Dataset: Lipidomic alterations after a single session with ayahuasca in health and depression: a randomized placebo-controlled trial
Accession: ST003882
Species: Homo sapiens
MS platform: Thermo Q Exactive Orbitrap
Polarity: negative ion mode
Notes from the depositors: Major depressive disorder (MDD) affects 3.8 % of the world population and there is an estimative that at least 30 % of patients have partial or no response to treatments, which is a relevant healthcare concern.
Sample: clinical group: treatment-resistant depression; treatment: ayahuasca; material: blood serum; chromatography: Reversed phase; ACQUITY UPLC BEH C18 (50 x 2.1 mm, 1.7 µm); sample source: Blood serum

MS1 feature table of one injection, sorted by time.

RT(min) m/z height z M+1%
1.42 162.9398 1.7e5 - -
1.42 430.8606 1.7e5 - -
1.42 434.8862 9.5e4 - -
1.42 231.0871 6.8e4 - -
1.42 274.8793 6.8e4 - -
1.43 424.1779 8.5e4 - -
1.43 450.8349 7.0e4 - -
1.45 142.9751 1.3e5 - -
1.45 168.9993 7.1e4 - -
1.46 265.1480 8.1e4 - -
1.47 271.1916 6.7e4 - -
1.48 172.9500 1.1e5 - -
1.48 339.2902 8.9e4 - -
1.48 440.9490 8.2e4 - -
1.50 376.9436 9.0e4 - -
1.50 229.1079 6.7e4 - -
1.54 140.9735 1.4e5 - -
1.54 469.1398 1.2e5 - -
1.56 225.1860 3.9e5 1 19
1.56 141.0112 3.8e5 - -
1.56 452.8722 8.1e4 - -
1.58 293.1247 2.2e5 - -
1.58 125.8999 9.0e4 - -
1.59 172.9651 1.1e5 - -
1.59 129.0193 7.7e4 - -
1.59 255.1238 7.1e4 - -
1.61 519.2400 6.9e4 - -
1.63 270.9263 8.2e4 - -
1.64 295.9202 1.4e5 - -
1.66 230.9165 6.8e4 - -
1.67 194.9058 8.8e4 - -
1.67 116.9345 7.7e4 - -
1.67 259.1187 7.7e4 - -
1.67 352.8573 7.1e4 - -
1.68 357.1917 6.9e4 - -
1.69 256.9194 9.4e4 - -
1.69 412.8738 7.9e4 - -
1.72 140.9714 1.5e5 - -
1.72 239.0957 8.0e4 - -
1.72 350.8500 7.0e4 - -
1.74 365.8885 1.0e5 - -
1.74 336.8936 8.0e4 - -
1.74 269.1395 7.2e4 - -
1.74 347.8780 7.1e4 - -
1.74 219.0072 7.0e4 - -
1.74 231.0873 6.8e4 - -
1.77 470.2786 1.1e5 - -
1.77 290.9058 8.6e4 - -
1.77 172.9514 8.1e4 - -
1.78 144.0277 1.8e5 - -
1.78 431.8352 7.4e4 - -
1.79 172.9500 1.0e5 - -
1.79 436.8578 8.4e4 - -
1.80 470.8279 7.1e4 - -
1.80 165.0192 6.8e4 - -
1.82 451.8748 7.7e4 - -
1.83 172.9657 1.1e5 - -
1.83 334.9383 8.5e4 - -
1.83 243.9529 6.9e4 - -
1.84 469.8852 1.7e5 - -
1.84 442.8664 1.1e5 - -
1.87 410.1622 7.8e4 - -
1.88 301.2173 9.2e4 - -
1.88 167.0713 6.7e4 - -
1.89 144.0277 2.6e5 - -
1.89 244.0438 9.7e4 - -
1.89 398.9276 9.0e4 - -
1.90 469.0291 3.9e5 - -
1.90 320.9969 3.2e5 - -
1.90 418.9669 2.5e5 - -
1.90 440.9494 2.1e5 - -
1.90 147.9629 2.1e5 - -
1.90 230.0280 2.0e5 - -
1.90 496.8898 1.7e5 - -
1.90 551.0319 1.0e5 - -
1.90 100.9336 8.4e4 - -
1.90 337.2360 8.0e4 - -
1.90 374.9198 7.1e4 - -
1.90 456.8431 7.0e4 - -
1.90 522.9520 6.8e4 - -
1.92 143.9913 4.2e5 - -
1.92 358.9456 4.0e5 - -
1.92 418.9128 3.7e5 1 20
1.92 197.9631 3.5e5 - -
1.92 291.0074 3.3e5 - -
1.92 478.9338 2.3e5 - -
1.92 373.0102 2.1e5 - -
1.92 500.9160 2.0e5 - -
1.92 181.0094 1.9e5 - -
1.92 402.9999 1.8e5 - -
1.92 194.9398 1.8e5 - -
1.92 127.9964 1.7e5 - -
1.92 556.8567 1.4e5 - -
1.92 263.0126 1.3e5 - -
1.92 463.0121 1.1e5 - -
1.92 366.9933 1.0e5 - -
1.92 500.9699 9.5e4 - -
1.92 362.9817 9.2e4 - -
1.92 183.0047 9.1e4 - -
1.92 337.9094 7.8e4 - -
1.92 194.9886 7.2e4 - -
1.92 364.9508 6.9e4 - -
1.92 345.1554 6.7e4 - -
1.93 209.0043 2.4e5 - -
1.93 345.0153 1.5e5 - -
1.93 254.9066 1.3e5 - -
1.93 327.0003 1.1e5 - -
1.93 393.1711 7.5e4 - -
1.93 382.9149 7.1e4 - -
1.94 148.9701 3.6e5 - -
1.94 416.8839 9.0e4 - -
1.95 125.9001 1.0e5 - -
1.95 147.0130 7.9e4 - -
1.96 257.1030 8.0e4 - -
1.99 231.9433 7.0e4 - -
2.00 350.8499 7.7e4 - -
2.00 136.9356 7.6e4 - -
2.01 357.1917 7.3e4 - -
2.01 249.1496 7.0e4 - -
2.03 519.2797 6.7e4 - -
2.04 392.8507 8.1e4 - -
2.05 140.9737 1.2e5 - -
2.08 125.9001 9.2e4 - -
2.10 290.8834 7.1e4 - -
2.10 259.1187 7.1e4 - -
2.13 274.8796 9.6e4 - -
2.13 401.2179 8.0e4 - -
2.13 245.1030 7.0e4 - -
2.14 111.0200 7.0e4 - -
2.15 309.2049 1.1e5 - -
2.15 318.0366 9.6e4 - -
2.16 146.9600 1.5e5 - -
2.16 146.9738 7.1e4 - -
2.18 141.0111 3.7e5 - -
2.19 176.9836 8.8e4 - -
2.19 573.8048 8.3e4 - -
2.20 327.2329 3.5e5 1 23
2.21 452.2939 7.2e4 - -
2.22 229.1079 7.6e4 - -
2.26 331.1762 7.9e4 - -
2.27 172.9506 9.0e4 - -
2.29 294.9425 9.0e4 - -
2.30 265.1479 9.7e4 - -
2.30 149.0607 8.3e4 - -
2.30 225.1131 7.5e4 - -
2.31 146.9602 1.4e5 - -
2.31 537.3464 1.0e5 - -
2.32 141.0629 1.0e5 - -
2.32 125.9001 1.0e5 - -
2.34 181.0094 8.0e4 - -
2.35 139.0071 8.7e4 - -
2.35 202.0263 7.9e4 - -
2.35 134.8652 6.9e4 - -
2.37 339.2902 9.1e4 - -
2.37 337.2362 6.8e4 - -
2.39 470.8278 9.8e4 - -
2.39 140.9738 9.5e4 - -
2.41 335.2205 2.0e5 - -
2.42 435.8608 1.4e5 - -
2.42 349.2049 1.4e5 - -
2.43 376.9437 8.3e4 - -
2.47 508.8125 1.9e5 - -
2.47 842.5902 8.3e4 - -
2.47 131.0614 7.9e4 - -
2.47 408.8789 6.9e4 - -
2.48 230.9346 7.5e4 - -
2.48 253.1444 7.0e4 - -
2.49 275.9712 9.3e4 - -
2.49 396.1458 6.9e4 - -
2.51 194.9058 7.9e4 - -
2.51 249.1495 7.1e4 - -
2.52 294.9425 8.2e4 - -
2.53 146.9599 1.4e5 - -
2.53 140.9738 1.0e5 - -
2.53 345.1552 7.4e4 - -
2.57 415.2334 7.6e4 - -
2.58 125.9000 1.1e5 - -
2.58 172.9656 1.1e5 - -
2.58 397.9307 6.9e4 - -
2.61 136.9359 9.9e4 - -
2.63 448.8461 1.2e5 1 35
2.64 513.8378 7.6e4 - -
2.66 494.8278 1.1e5 - -
2.67 141.0114 2.9e5 - -
2.68 293.9453 1.3e5 - -
2.68 171.0663 8.6e4 - -
2.69 123.0564 7.3e4 - -
2.69 167.0712 7.3e4 - -
2.70 436.8582 1.0e5 - -
2.70 474.9075 6.8e4 - -
2.72 245.1030 7.1e4 - -
2.74 205.1597 1.8e5 - -
2.77 125.9001 1.1e5 - -
2.78 452.2938 8.0e4 - -
2.79 512.8384 1.3e5 - -
2.79 417.3220 9.1e4 - -
2.79 550.7687 7.4e4 - -
2.80 285.2072 7.0e4 - -
2.82 129.0193 1.1e5 - -
2.82 628.7458 8.2e4 - -
2.84 117.0193 9.6e4 - -
2.84 410.1623 7.6e4 - -
2.84 146.9182 7.3e4 - -
2.84 360.8788 6.8e4 - -
2.85 259.1551 7.3e4 - -
2.86 178.0954 1.1e5 - -
2.86 131.0349 6.8e4 - -
2.88 357.1918 8.5e4 - -
2.88 169.1235 7.2e4 - -
2.89 361.2359 4.1e5 1 20
2.89 375.2207 3.3e5 1 25
2.89 572.8052 1.5e5 1 44
2.89 350.8499 8.2e4 - -
2.90 443.2406 6.9e4 - -
2.94 141.0112 3.3e5 - -
2.94 146.9599 1.7e5 - -
2.94 146.9609 1.3e5 - -
2.96 146.9194 6.8e4 - -
2.98 431.2287 6.9e4 - -
2.98 223.0281 6.8e4 - -
3.00 412.8243 8.7e4 - -
3.00 127.0764 7.7e4 - -
3.00 842.5911 7.3e4 - -
3.00 131.0614 6.8e4 - -
3.01 426.8526 7.1e4 - -
3.02 431.8350 7.7e4 - -
3.04 294.8882 2.9e5 - -
3.04 524.2779 7.1e4 - -
3.05 312.8988 3.2e5 - -
3.05 372.8650 1.9e5 1 20
3.05 352.8571 8.8e4 - -
3.05 217.1080 7.8e4 - -
3.06 329.2485 1.5e5 - -
3.06 147.9701 7.0e4 - -
3.06 229.1080 6.9e4 - -
3.07 293.8911 4.1e5 - -
3.07 430.8354 2.3e5 - -
3.07 173.0454 9.3e4 - -
3.07 310.9564 8.0e4 - -
3.09 444.8634 1.1e5 - -
3.09 172.9655 1.0e5 - -
3.10 452.8732 7.8e4 - -
3.10 357.9746 7.1e4 - -
3.11 229.0445 6.8e4 - -
3.11 381.0322 6.8e4 - -
3.12 125.9000 1.0e5 - -
3.14 347.1712 1.2e5 - -
3.14 165.0192 9.1e4 - -
3.15 146.9186 7.2e4 - -
3.15 270.9345 7.0e4 - -
3.16 146.9599 1.4e5 - -
3.16 351.2207 7.6e4 - -
3.17 371.8681 2.8e5 - -
3.17 235.9208 8.2e4 - -
3.17 493.3385 8.0e4 - -
3.17 229.1443 7.6e4 - -
3.19 367.8856 9.6e4 - -
3.19 394.9033 6.7e4 - -
3.20 216.9882 1.1e5 - -
3.20 157.9941 9.4e4 - -
3.21 490.8732 1.0e5 - -
3.21 818.5827 7.1e4 - -
3.21 147.0139 7.1e4 - -
3.21 136.9359 6.7e4 - -
3.22 149.0094 7.0e4 - -
3.23 396.1462 8.7e4 - -
3.23 275.9713 7.5e4 - -
3.25 146.9600 1.7e5 - -
3.25 442.9795 1.4e5 - -
3.25 172.9503 9.3e4 - -
3.25 146.9185 8.1e4 - -
3.25 221.0665 7.0e4 - -
3.25 227.0924 6.8e4 - -
3.26 396.9819 1.6e5 - -
3.26 168.0302 8.2e4 - -
3.26 550.8398 7.8e4 - -
3.26 500.2782 7.8e4 - -
3.26 147.9702 7.3e4 - -
3.28 267.2330 2.4e5 - -
3.28 276.9313 1.1e5 - -
3.28 568.9477 1.0e5 - -
3.28 147.0135 7.7e4 - -
3.28 376.9438 7.5e4 - -
3.30 358.9499 7.7e4 - -
3.30 225.1132 7.3e4 - -
3.31 140.9728 1.4e5 - -
3.31 444.2629 9.1e4 - -
3.31 243.1600 8.2e4 - -
3.31 271.9256 7.6e4 - -
3.31 299.0425 7.6e4 - -
3.31 165.0192 7.1e4 - -
3.31 212.9283 7.1e4 - -
3.32 256.9193 1.5e5 - -
3.32 231.9433 7.1e4 - -
3.32 450.8807 6.8e4 - -
3.33 223.7983 7.4e4 - -
3.35 217.0898 1.9e5 - -
3.35 141.0622 1.4e5 - -
3.35 165.0408 9.5e4 - -
3.35 116.9346 7.4e4 - -
3.36 248.0799 1.1e5 - -
3.36 249.1496 7.6e4 - -
3.37 469.8852 3.3e5 1 39
3.37 330.9470 1.9e5 - -
3.37 122.0248 7.0e4 - -
3.37 111.0200 6.9e4 - -
3.37 253.1443 6.8e4 - -
3.38 364.9280 1.5e5 - -
3.38 125.9000 1.2e5 - -
3.38 187.1339 1.0e5 - -
3.38 189.9795 1.0e5 - -
3.38 376.8914 9.0e4 - -
3.38 299.1497 8.6e4 - -
3.38 149.0606 8.0e4 - -
3.38 272.9228 7.8e4 - -
3.38 345.1556 7.0e4 - -
3.39 328.9588 3.2e5 - -
3.39 221.9993 1.5e5 - -
3.39 347.8781 1.2e5 - -
3.39 229.1443 9.8e4 - -
3.39 167.9354 7.2e4 - -
3.41 287.9114 4.1e5 - -
3.41 442.8665 2.0e5 - -
3.41 201.0156 1.2e5 - -
3.41 171.0200 9.4e4 - -
3.41 494.9396 7.9e4 - -
3.41 273.1343 6.9e4 - -
3.42 375.9955 3.6e5 - -
3.42 268.9014 3.0e5 - -
3.42 203.9828 2.2e5 - -
3.42 365.0315 2.2e5 - -
3.42 203.9907 2.1e5 - -
3.42 614.9842 1.8e5 - -
3.42 336.8937 1.6e5 - -
3.43 476.9845 3.2e5 1 30
3.43 216.9888 2.2e5 - -
3.43 532.9814 1.9e5 - -
3.43 264.9461 1.9e5 - -
3.43 224.9928 1.7e5 - -
3.43 395.9830 1.3e5 - -
3.43 229.1078 9.2e4 - -
3.44 216.9944 4.2e5 - -
3.44 256.9459 4.1e5 - -
3.44 318.9950 4.1e5 - -
3.44 379.0037 3.6e5 1 38
3.44 412.8950 1.9e5 - -
3.44 222.9764 1.7e5 - -
3.44 428.9149 1.4e5 - -
3.44 392.8926 1.2e5 - -
3.44 599.0066 1.1e5 - -
3.44 141.0621 1.0e5 - -
3.44 142.0121 1.0e5 - -
3.44 402.9959 6.8e4 - -
3.44 371.1704 6.7e4 - -
3.45 343.0369 3.8e5 - -
3.45 314.9157 3.1e5 - -
3.45 400.9982 2.8e5 - -
3.45 314.9803 2.4e5 - -
3.45 451.8751 1.7e5 - -
3.45 344.0386 1.7e5 - -
3.45 345.0344 1.3e5 - -
3.45 146.9596 1.2e5 - -
3.45 188.0051 9.1e4 - -
3.45 184.0102 8.3e4 - -
3.47 217.0117 3.4e5 - -
3.47 330.8926 2.9e5 - -
3.47 344.9989 2.9e5 - -
3.47 517.0036 2.1e5 1 29
3.47 216.9188 2.1e5 - -
3.47 269.0131 2.0e5 - -
3.47 378.9849 2.0e5 - -
3.47 547.8626 1.4e5 - -
3.47 523.0205 1.2e5 - -
3.47 478.9834 1.2e5 - -
3.47 140.9726 1.1e5 - -
3.47 476.2780 9.7e4 - -
3.47 274.9622 9.2e4 - -
3.47 212.8346 8.4e4 - -
3.47 221.7998 7.4e4 - -
3.48 538.9982 2.7e5 - -
3.48 467.3122 2.3e5 - -
3.48 217.0174 1.8e5 - -
3.48 157.0355 1.8e5 - -
3.48 408.8696 1.7e5 - -
3.48 424.8560 1.4e5 - -
3.48 194.9280 1.2e5 - -
3.48 309.0318 1.1e5 - -
3.48 216.9825 8.8e4 - -
3.48 418.9543 8.8e4 - -
3.48 468.8366 7.7e4 - -
3.48 425.0402 7.5e4 - -
3.48 129.0194 6.9e4 - -
3.49 360.9766 3.6e5 - -
3.49 285.0261 3.5e5 - -
3.49 279.0392 1.3e5 - -
3.49 219.9991 1.2e5 - -
3.49 216.9857 1.2e5 - -
3.49 412.9503 1.2e5 - -
3.49 194.9818 1.1e5 - -
3.49 188.9718 1.1e5 - -
